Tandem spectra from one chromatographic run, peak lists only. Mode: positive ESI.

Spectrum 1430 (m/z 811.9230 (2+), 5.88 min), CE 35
> 737.094 999;
> 680.289 493;
> 788.534 263;
> 736.431 234;
> 681.013 197;
> 1165.594 168;
> 722.861 132;
> 666.248 116;
> 738.054 98;
> 802.175 97

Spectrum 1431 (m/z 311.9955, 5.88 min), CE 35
> 284.023 999;
> 246.029 605;
> 269.925 511;
> 248.047 292;
> 203.980 188;
> 247.083 118;
> 283.017 87;
> 205.954 83;
> 211.117 70;
> 210.091 59

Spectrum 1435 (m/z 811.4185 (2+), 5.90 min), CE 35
> 737.049 999;
> 736.285 997;
> 680.475 447;
> 679.844 408;
> 1164.546 276;
> 788.108 250;
> 666.087 206;
> 722.686 198;
> 1165.513 152;
> 793.172 129

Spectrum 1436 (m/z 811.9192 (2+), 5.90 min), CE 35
> 736.790 999;
> 680.228 586;
> 737.537 507;
> 681.050 265;
> 788.500 249;
> 1165.529 221;
> 722.874 157;
> 666.500 155;
> 793.655 151;
> 802.243 107

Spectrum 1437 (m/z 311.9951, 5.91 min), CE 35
> 283.982 999;
> 246.011 650;
> 269.965 539;
> 248.114 299;
> 203.946 204;
> 247.088 159;
> 283.145 121;
> 206.099 93;
> 177.048 75;
> 211.045 60

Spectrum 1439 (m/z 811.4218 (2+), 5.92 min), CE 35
> 736.580 999;
> 679.868 294;
> 680.553 263;
> 788.132 203;
> 1164.545 156;
> 737.524 149;
> 722.665 138;
> 666.097 117;
> 1165.582 96;
> 1065.535 81

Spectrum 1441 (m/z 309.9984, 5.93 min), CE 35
> 281.962 999;
> 246.057 604;
> 267.974 528;
> 244.123 308;
> 204.035 199;
> 202.050 104;
> 247.094 76;
> 209.083 65;
> 245.136 62;
> 176.954 52

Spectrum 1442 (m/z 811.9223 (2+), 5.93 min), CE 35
> 736.816 999;
> 680.338 527;
> 737.556 475;
> 788.605 251;
> 681.119 197;
> 1165.542 183;
> 723.099 181;
> 666.295 142;
> 793.713 114;
> 1164.590 83

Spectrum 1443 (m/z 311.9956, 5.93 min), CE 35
> 284.070 999;
> 246.061 610;
> 269.968 496;
> 248.023 327;
> 203.980 194;
> 247.097 144;
> 283.098 109;
> 206.001 89;
> 210.103 63;
> 249.055 50

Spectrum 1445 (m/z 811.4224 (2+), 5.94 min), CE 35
> 736.564 999;
> 680.090 491;
> 737.491 201;
> 788.093 197;
> 1164.558 167;
> 722.669 154;
> 666.081 121;
> 1165.535 92;
> 681.007 81;
> 1065.449 69

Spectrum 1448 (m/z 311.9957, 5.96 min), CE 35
> 284.086 999;
> 246.087 554;
> 269.901 535;
> 248.030 314;
> 204.032 175;
> 247.037 119;
> 282.891 100;
> 206.015 87;
> 176.918 60;
> 211.101 56

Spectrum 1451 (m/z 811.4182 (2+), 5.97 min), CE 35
> 736.575 999;
> 680.099 476;
> 737.481 190;
> 1164.529 171;
> 788.570 123;
> 666.047 117;
> 787.840 117;
> 681.067 111;
> 1165.519 96;
> 723.150 92

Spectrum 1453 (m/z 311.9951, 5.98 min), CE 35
> 283.986 999;
> 246.039 588;
> 269.950 530;
> 248.049 314;
> 283.069 232;
> 203.944 212;
> 247.045 177;
> 205.980 83;
> 269.130 74;
> 177.100 63

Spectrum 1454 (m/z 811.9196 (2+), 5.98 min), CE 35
> 736.806 999;
> 680.409 613;
> 737.523 423;
> 788.535 237;
> 1165.568 182;
> 666.271 139;
> 723.237 125;
> 1164.645 98;
> 793.753 97;
> 1066.532 88

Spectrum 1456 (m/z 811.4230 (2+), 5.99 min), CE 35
> 737.043 999;
> 736.308 878;
> 680.557 457;
> 679.795 448;
> 788.109 286;
> 1164.560 247;
> 722.688 215;
> 666.117 213;
> 1165.593 186;
> 1065.541 123

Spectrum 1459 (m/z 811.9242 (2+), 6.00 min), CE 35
> 736.865 999;
> 680.622 400;
> 737.586 371;
> 680.010 169;
> 1165.570 167;
> 788.326 148;
> 722.813 126;
> 666.227 102;
> 1164.617 96;
> 793.977 90

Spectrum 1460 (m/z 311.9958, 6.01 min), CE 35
> 283.920 999;
> 246.012 555;
> 270.031 442;
> 248.083 310;
> 203.963 186;
> 247.100 107;
> 205.984 87;
> 177.030 53;
> 210.108 52;
> 211.145 49

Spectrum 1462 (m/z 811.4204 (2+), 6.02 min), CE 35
> 736.590 999;
> 680.071 475;
> 737.525 207;
> 1164.504 164;
> 788.626 136;
> 680.983 108;
> 1165.546 97;
> 787.826 83;
> 665.817 83;
> 722.438 83

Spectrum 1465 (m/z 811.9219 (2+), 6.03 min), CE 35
> 736.792 999;
> 680.292 470;
> 737.551 419;
> 1165.507 208;
> 788.604 208;
> 681.043 206;
> 723.028 163;
> 666.573 137;
> 793.758 103;
> 802.230 96

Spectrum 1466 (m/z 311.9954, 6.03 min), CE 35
> 283.934 999;
> 246.062 528;
> 269.883 456;
> 248.031 251;
> 203.969 167;
> 247.138 109;
> 206.017 95;
> 211.167 64;
> 210.012 53;
> 177.013 50

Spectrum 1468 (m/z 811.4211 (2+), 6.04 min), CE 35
> 736.591 999;
> 680.103 416;
> 737.475 234;
> 788.095 202;
> 1164.585 164;
> 722.641 114;
> 1165.567 100;
> 681.047 87;
> 665.789 80;
> 793.214 78

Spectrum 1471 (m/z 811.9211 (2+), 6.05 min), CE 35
> 736.994 999;
> 680.477 430;
> 788.515 162;
> 1165.503 142;
> 723.020 120;
> 666.366 86;
> 679.834 67;
> 737.978 61;
> 1164.543 56;
> 1066.514 56

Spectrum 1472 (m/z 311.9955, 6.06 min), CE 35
> 283.955 999;
> 246.010 615;
> 269.954 472;
> 248.064 295;
> 203.946 167;
> 247.149 127;
> 206.067 101;
> 283.040 80;
> 176.945 59;
> 211.129 56

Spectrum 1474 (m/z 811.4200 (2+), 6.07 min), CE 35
> 736.560 999;
> 680.529 301;
> 679.808 261;
> 737.545 163;
> 1164.543 160;
> 787.992 139;
> 666.060 136;
> 722.563 109;
> 1165.549 94;
> 793.236 80

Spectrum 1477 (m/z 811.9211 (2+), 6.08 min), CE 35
> 736.862 999;
> 680.622 443;
> 737.563 340;
> 788.587 225;
> 1165.547 189;
> 680.022 184;
> 793.713 113;
> 722.833 108;
> 666.204 97;
> 802.184 87

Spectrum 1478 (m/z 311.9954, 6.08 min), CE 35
> 284.040 999;
> 246.040 583;
> 270.036 463;
> 248.063 300;
> 204.053 163;
> 247.071 124;
> 283.141 103;
> 205.988 102;
> 177.005 69;
> 210.173 61

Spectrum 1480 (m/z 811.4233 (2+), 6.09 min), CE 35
> 736.293 999;
> 736.916 899;
> 680.101 821;
> 788.095 324;
> 1164.516 289;
> 737.536 264;
> 722.614 233;
> 666.114 228;
> 1165.488 207;
> 680.978 163

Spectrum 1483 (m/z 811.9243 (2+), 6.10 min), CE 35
> 736.747 999;
> 737.520 595;
> 680.297 530;
> 788.590 320;
> 681.028 316;
> 1165.578 225;
> 723.084 165;
> 666.604 141;
> 793.691 135;
> 802.217 114

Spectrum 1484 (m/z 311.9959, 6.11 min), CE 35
> 284.047 999;
> 246.094 653;
> 269.925 524;
> 248.027 322;
> 203.936 244;
> 283.184 222;
> 247.069 199;
> 205.988 106;
> 245.289 83;
> 269.171 79

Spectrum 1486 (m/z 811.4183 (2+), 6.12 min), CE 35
> 736.605 999;
> 679.847 266;
> 680.557 229;
> 788.144 179;
> 737.528 153;
> 1164.559 137;
> 722.712 108;
> 666.102 104;
> 1165.542 100;
> 1221.548 68

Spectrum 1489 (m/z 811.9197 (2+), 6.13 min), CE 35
> 736.951 999;
> 680.310 402;
> 1165.613 147;
> 681.126 145;
> 788.305 144;
> 723.084 136;
> 737.995 114;
> 793.714 91;
> 1164.759 89;
> 666.195 86

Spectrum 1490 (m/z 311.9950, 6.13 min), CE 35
> 284.028 999;
> 245.949 620;
> 269.892 579;
> 248.038 314;
> 204.025 184;
> 247.007 135;
> 283.250 103;
> 206.046 99;
> 211.089 82;
> 176.923 74

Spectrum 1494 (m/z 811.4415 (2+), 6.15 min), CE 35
> 737.033 999;
> 736.300 951;
> 680.154 883;
> 788.121 324;
> 1164.520 266;
> 722.632 215;
> 666.082 190;
> 1165.571 166;
> 1065.477 130;
> 793.604 127

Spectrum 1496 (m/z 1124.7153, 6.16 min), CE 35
> 1066.708 999;
> 1106.707 297;
> 1067.524 143;
> 1065.430 92;
> 1107.956 75;
> 768.072 58;
> 995.822 56;
> 1096.637 54;
> 899.545 41;
> 1037.669 38

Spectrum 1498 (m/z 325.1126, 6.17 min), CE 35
> 288.967 999;
> 270.996 383;
> 288.328 300;
> 163.016 154;
> 253.039 132;
> 259.107 117;
> 144.972 113;
> 306.943 102;
> 127.047 87;
> 247.130 61

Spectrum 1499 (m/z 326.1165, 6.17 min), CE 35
> 289.945 999;
> 271.973 231;
> 269.098 183;
> 289.107 125;
> 282.125 120;
> 260.008 107;
> 254.097 94;
> 308.048 90;
> 268.200 63;
> 259.210 53

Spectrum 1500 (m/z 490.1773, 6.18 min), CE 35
> 148.115 999;
> 471.827 44;
> 310.112 32

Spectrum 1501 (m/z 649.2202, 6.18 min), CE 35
> 324.963 999;
> 289.120 164;
> 253.278 117;
> 564.736 63;
> 486.784 56;
> 306.909 48;
> 631.084 30

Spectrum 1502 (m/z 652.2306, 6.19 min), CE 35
> 324.887 999;
> 489.981 343;
> 288.983 288;
> 634.094 165;
> 471.999 152;
> 270.916 104;
> 310.025 96;
> 258.973 90;
> 253.094 74;
> 222.955 52

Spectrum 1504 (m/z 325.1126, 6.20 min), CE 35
> 288.902 999;
> 271.095 309;
> 258.759 171;
> 288.144 155;
> 163.009 131;
> 252.913 124;
> 145.059 86;
> 127.099 75;
> 306.935 59;
> 247.128 37

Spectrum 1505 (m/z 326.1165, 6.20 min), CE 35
> 289.958 999;
> 269.256 254;
> 282.053 252;
> 272.134 220;
> 289.132 137;
> 254.061 108;
> 164.104 106;
> 270.071 94;
> 162.958 91;
> 248.023 49

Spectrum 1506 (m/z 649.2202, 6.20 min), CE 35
> 325.100 999;
> 485.966 336;
> 631.942 264;
> 270.885 206;
> 501.206 170;
> 288.884 153;
> 222.771 86;
> 342.984 63;
> 193.055 61;
> 486.745 58

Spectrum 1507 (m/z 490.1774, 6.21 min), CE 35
> 148.040 999;
> 471.867 49

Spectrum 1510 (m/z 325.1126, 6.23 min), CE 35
> 288.897 999;
> 270.989 279;
> 288.238 232;
> 258.776 171;
> 163.038 157;
> 252.983 110;
> 307.050 86;
> 144.961 85;
> 127.043 73;
> 247.096 43

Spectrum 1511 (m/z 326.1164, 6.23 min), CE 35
> 289.921 999;
> 272.037 233;
> 289.268 174;
> 282.112 172;
> 162.902 135;
> 253.962 126;
> 259.785 109;
> 307.919 82;
> 146.088 64;
> 270.178 39

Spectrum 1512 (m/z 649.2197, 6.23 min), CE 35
> 325.040 999;
> 288.850 879;
> 589.356 584;
> 358.161 309;
> 423.125 212;
> 253.104 168;
> 235.266 138;
> 240.847 127;
> 604.414 118;
> 486.479 64

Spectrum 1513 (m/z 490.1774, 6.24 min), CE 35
> 148.055 999;
> 471.888 66

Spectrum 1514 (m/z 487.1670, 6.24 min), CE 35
> 325.029 999;
> 288.721 192;
> 315.746 177;
> 306.849 104;
> 271.254 86;
> 468.675 82;
> 469.745 65;
> 471.033 60;
> 145.077 56;
> 162.833 51

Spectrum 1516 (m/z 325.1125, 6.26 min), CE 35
> 288.937 999;
> 271.118 314;
> 288.187 220;
> 259.016 140;
> 163.076 126;
> 252.959 101;
> 145.094 93;
> 306.912 75;
> 127.058 73;
> 247.074 51

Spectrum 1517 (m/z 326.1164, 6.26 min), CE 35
> 289.893 999;
> 269.236 301;
> 272.102 217;
> 282.102 181;
> 259.745 162;
> 270.111 79;
> 288.802 65;
> 254.038 64;
> 308.094 62;
> 224.131 55

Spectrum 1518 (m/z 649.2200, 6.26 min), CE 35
> 325.173 999;
> 379.092 623;
> 486.694 320;
> 271.026 285;
> 380.904 191;
> 307.257 178;
> 629.942 171;
> 223.100 161;
> 439.242 128;
> 529.111 127

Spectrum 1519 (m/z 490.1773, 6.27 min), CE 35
> 148.062 999;
> 426.314 37

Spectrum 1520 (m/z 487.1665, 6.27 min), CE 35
> 325.026 999;
> 288.851 214;
> 450.418 177;
> 396.713 147;
> 271.095 126;
> 456.393 107;
> 468.884 105;
> 451.065 89;
> 442.451 84;
> 372.126 66

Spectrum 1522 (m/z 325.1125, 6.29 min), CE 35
> 288.960 999;
> 270.988 323;
> 288.321 292;
> 163.023 174;
> 258.935 163;
> 253.034 125;
> 145.157 104;
> 307.103 86;
> 127.126 83;
> 268.208 80

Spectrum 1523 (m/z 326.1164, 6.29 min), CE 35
> 289.813 999;
> 270.183 411;
> 269.253 381;
> 272.014 334;
> 282.028 207;
> 259.717 148;
> 254.079 129;
> 144.954 121;
> 308.078 100;
> 317.237 67

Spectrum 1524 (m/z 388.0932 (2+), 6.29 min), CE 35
> 297.997 999;
> 135.071 372;
> 151.236 82;
> 280.051 52;
> 118.946 51;
> 136.052 49;
> 133.118 46;
> 289.133 45;
> 404.844 32

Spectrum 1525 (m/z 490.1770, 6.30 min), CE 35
> 148.109 999;
> 426.322 123;
> 472.119 55;
> 471.495 48

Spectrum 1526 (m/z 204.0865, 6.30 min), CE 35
> 168.048 999;
> 114.065 626;
> 186.174 446;
> 126.085 350;
> 138.038 276;
> 156.059 235;
> 96.120 199;
> 158.094 184;
> 150.100 82;
> 144.087 79

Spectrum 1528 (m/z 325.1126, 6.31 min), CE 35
> 288.877 999;
> 271.003 290;
> 288.144 170;
> 258.859 151;
> 162.940 148;
> 268.143 123;
> 144.953 99;
> 253.018 90;
> 127.099 78;
> 306.943 71

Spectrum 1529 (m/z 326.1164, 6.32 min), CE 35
> 289.822 999;
> 269.171 436;
> 272.001 230;
> 270.216 186;
> 259.891 118;
> 282.065 104;
> 163.114 78;
> 164.022 67;
> 308.083 64;
> 144.932 52

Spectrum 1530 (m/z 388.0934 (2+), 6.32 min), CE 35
> 298.056 999;
> 135.105 646;
> 151.199 178;
> 136.082 164;
> 118.936 67;
> 280.078 58;
> 289.065 57;
> 133.150 47;
> 404.950 40;
> 372.278 37

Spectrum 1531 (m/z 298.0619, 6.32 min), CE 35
> 289.025 999;
> 207.976 760;
> 279.967 258;
> 162.999 115;
> 145.008 90;
> 282.028 45;
> 199.143 36;
> 127.160 34

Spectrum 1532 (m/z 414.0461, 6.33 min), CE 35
> 324.012 999;
> 346.083 161;
> 395.332 157;
> 326.803 64;
> 378.240 57;
> 399.304 53;
> 367.685 52;
> 219.950 48;
> 287.173 46;
> 272.214 42

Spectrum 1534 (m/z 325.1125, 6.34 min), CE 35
> 288.993 999;
> 270.969 307;
> 268.192 294;
> 288.268 198;
> 162.970 141;
> 253.038 120;
> 259.028 117;
> 144.975 96;
> 306.993 93;
> 127.006 70

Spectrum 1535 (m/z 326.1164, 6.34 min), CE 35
> 269.145 999;
> 289.883 416;
> 270.223 249;
> 268.150 216;
> 281.965 211;
> 271.998 95;
> 308.199 86;
> 289.209 42;
> 254.037 38;
> 212.244 38

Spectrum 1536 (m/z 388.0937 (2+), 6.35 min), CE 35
> 298.002 999;
> 288.962 101;
> 134.979 89

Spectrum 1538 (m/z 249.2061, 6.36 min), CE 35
> 173.067 999;
> 115.043 296;
> 230.989 180;
> 116.965 131;
> 101.109 60;
> 175.130 59

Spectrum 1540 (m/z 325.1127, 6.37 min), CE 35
> 288.919 999;
> 268.171 518;
> 270.971 326;
> 162.960 159;
> 258.904 145;
> 288.016 119;
> 269.236 105;
> 145.053 99;
> 307.043 92;
> 253.060 86

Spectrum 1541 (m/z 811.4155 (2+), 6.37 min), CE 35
> 736.597 999;
> 680.078 488;
> 737.603 236;
> 788.166 211;
> 1164.507 178;
> 681.002 132;
> 666.124 128;
> 722.653 122;
> 1165.573 107;
> 793.187 87

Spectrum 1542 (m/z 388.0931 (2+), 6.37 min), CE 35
> 297.965 999;
> 135.052 153;
> 289.111 78;
> 134.221 38;
> 151.018 35

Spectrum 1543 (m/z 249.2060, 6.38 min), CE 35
> 173.018 999;
> 115.056 323;
> 230.986 147;
> 175.139 73;
> 101.069 62

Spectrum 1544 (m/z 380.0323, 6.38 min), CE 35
> 311.970 999;
> 311.158 179;
> 289.266 41

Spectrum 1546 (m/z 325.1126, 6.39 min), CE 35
> 268.142 999;
> 288.978 726;
> 270.976 200;
> 269.245 168;
> 307.028 119;
> 288.184 114;
> 163.035 111;
> 127.034 85;
> 145.030 80;
> 253.055 79

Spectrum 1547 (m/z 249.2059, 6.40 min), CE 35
> 173.082 999;
> 115.050 329;
> 117.102 113;
> 230.959 108;
> 175.154 51;
> 100.995 51

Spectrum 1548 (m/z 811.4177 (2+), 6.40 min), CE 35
> 737.015 999;
> 736.301 835;
> 680.075 787;
> 788.096 257;
> 1164.545 244;
> 666.039 173;
> 1165.574 166;
> 681.003 162;
> 723.148 142;
> 722.418 135

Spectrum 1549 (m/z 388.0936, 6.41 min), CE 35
> 298.036 999;
> 134.127 526;
> 135.148 370;
> 370.326 92;
> 123.096 91;
> 289.092 77;
> 151.048 76;
> 255.083 47;
> 280.220 39

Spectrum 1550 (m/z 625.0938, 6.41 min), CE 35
> 607.242 999;
> 413.340 382;
> 412.711 152;
> 395.383 142;
> 444.998 110;
> 381.247 97;
> 608.457 80;
> 415.208 77;
> 593.312 76;
> 559.507 68

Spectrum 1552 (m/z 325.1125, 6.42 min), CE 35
> 268.101 999;
> 288.867 370;
> 269.164 217;
> 307.052 128;
> 271.029 90;
> 163.057 51;
> 259.023 46;
> 127.038 46;
> 145.066 43;
> 135.019 39

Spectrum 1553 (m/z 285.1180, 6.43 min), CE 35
> 223.060 999;
> 123.061 997;
> 269.101 981;
> 197.251 519;
> 225.196 446;
> 154.986 387;
> 243.267 310;
> 239.097 309;
> 187.105 269;
> 169.145 249

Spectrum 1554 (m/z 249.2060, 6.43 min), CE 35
> 173.003 999;
> 115.062 321;
> 231.009 143;
> 117.002 116;
> 175.151 63;
> 101.081 57

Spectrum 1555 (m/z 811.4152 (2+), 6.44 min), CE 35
> 736.600 999;
> 680.128 468;
> 737.484 226;
> 1164.532 167;
> 722.593 157;
> 788.681 134;
> 787.845 115;
> 1165.567 101;
> 665.785 82;
> 1221.601 82

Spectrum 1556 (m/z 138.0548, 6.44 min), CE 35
> 91.799 999;
> 120.204 697;
> 94.548 285

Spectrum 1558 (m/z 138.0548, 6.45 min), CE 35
> 91.995 999;
> 120.306 444

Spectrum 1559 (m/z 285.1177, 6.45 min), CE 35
> 222.964 999;
> 267.177 723;
> 269.022 700;
> 243.124 642;
> 239.044 485;
> 187.003 394;
> 257.066 381;
> 125.152 299;
> 147.086 284;
> 155.165 236

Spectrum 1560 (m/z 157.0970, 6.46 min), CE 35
> 139.039 999;
> 140.101 370;
> 111.064 329;
> 129.093 183;
> 121.110 155;
> 95.116 61;
> 114.083 42;
> 124.888 39;
> 113.065 37;
> 127.027 35

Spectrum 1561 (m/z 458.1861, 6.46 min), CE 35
> 439.943 999;
> 321.904 307;
> 152.906 281;
> 359.338 254;
> 338.252 220;
> 325.939 199;
> 136.166 123;
> 367.879 123;
> 370.425 116;
> 412.329 89

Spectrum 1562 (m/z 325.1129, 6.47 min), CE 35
> 268.195 999;
> 269.205 180;
> 306.927 42

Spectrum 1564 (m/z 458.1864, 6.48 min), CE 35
> 439.228 999;
> 263.276 476;
> 440.097 406;
> 441.148 350;
> 378.038 164;
> 303.968 124;
> 259.787 62;
> 342.276 57;
> 324.789 57;
> 398.079 51

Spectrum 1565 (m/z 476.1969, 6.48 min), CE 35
> 134.083 999;
> 339.264 449;
> 340.080 314;
> 295.956 121;
> 457.873 115;
> 456.802 97;
> 371.148 85;
> 460.263 81;
> 324.965 75;
> 342.813 64

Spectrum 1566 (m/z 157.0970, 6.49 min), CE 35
> 139.062 999;
> 111.050 493;
> 140.112 211;
> 97.135 174;
> 94.944 59;
> 115.156 56

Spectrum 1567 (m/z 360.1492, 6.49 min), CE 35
> 324.773 999;
> 342.754 699;
> 289.056 109;
> 306.754 95;
> 162.989 79;
> 180.115 70;
> 198.141 55;
> 323.880 53;
> 145.101 44

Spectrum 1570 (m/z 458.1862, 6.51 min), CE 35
> 278.202 999;
> 295.081 932;
> 402.106 913;
> 426.029 885;
> 281.052 637;
> 439.938 601;
> 324.927 578;
> 292.067 492;
> 341.012 393;
> 295.761 302

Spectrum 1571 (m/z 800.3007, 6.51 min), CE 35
> 638.079 999;
> 325.199 846;
> 699.707 829;
> 342.195 323

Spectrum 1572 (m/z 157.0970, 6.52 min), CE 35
> 139.053 999;
> 111.133 401;
> 97.056 130;
> 129.134 112;
> 140.141 91;
> 95.086 63;
> 93.126 33

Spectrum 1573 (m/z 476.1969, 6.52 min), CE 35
> 458.194 999;
> 459.284 745;
> 386.338 668;
> 295.980 517;
> 151.848 434;
> 314.013 400;
> 163.016 344;
> 370.066 284;
> 290.197 282;
> 222.120 263

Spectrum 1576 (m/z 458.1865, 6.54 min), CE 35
> 322.099 999;
> 296.003 871;
> 439.034 206;
> 326.210 164

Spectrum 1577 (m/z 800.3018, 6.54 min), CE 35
> 778.507 999;
> 324.932 900;
> 476.214 746;
> 343.319 256

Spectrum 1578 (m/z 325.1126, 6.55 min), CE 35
> 288.891 999;
> 268.129 726;
> 271.053 247;
> 163.007 211;
> 269.118 174;
> 258.799 157;
> 145.035 135;
> 127.121 116;
> 253.046 116;
> 288.285 107

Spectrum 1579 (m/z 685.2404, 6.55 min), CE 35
> 430.081 999;
> 354.950 435;
> 669.279 247;
> 340.988 195;
> 429.135 185;
> 667.959 155;
> 356.262 108;
> 569.004 90;
> 267.268 86;
> 668.645 80

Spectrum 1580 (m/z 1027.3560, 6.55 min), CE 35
> 898.645 999

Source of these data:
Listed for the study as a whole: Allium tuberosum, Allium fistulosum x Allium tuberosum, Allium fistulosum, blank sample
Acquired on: LTQ-FT (Thermo Fisher Scientific)
Sample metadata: cultivar: Nakamidori; organism: Allium fistulosum x Allium tuberosum; tissue: leaf
Dataset: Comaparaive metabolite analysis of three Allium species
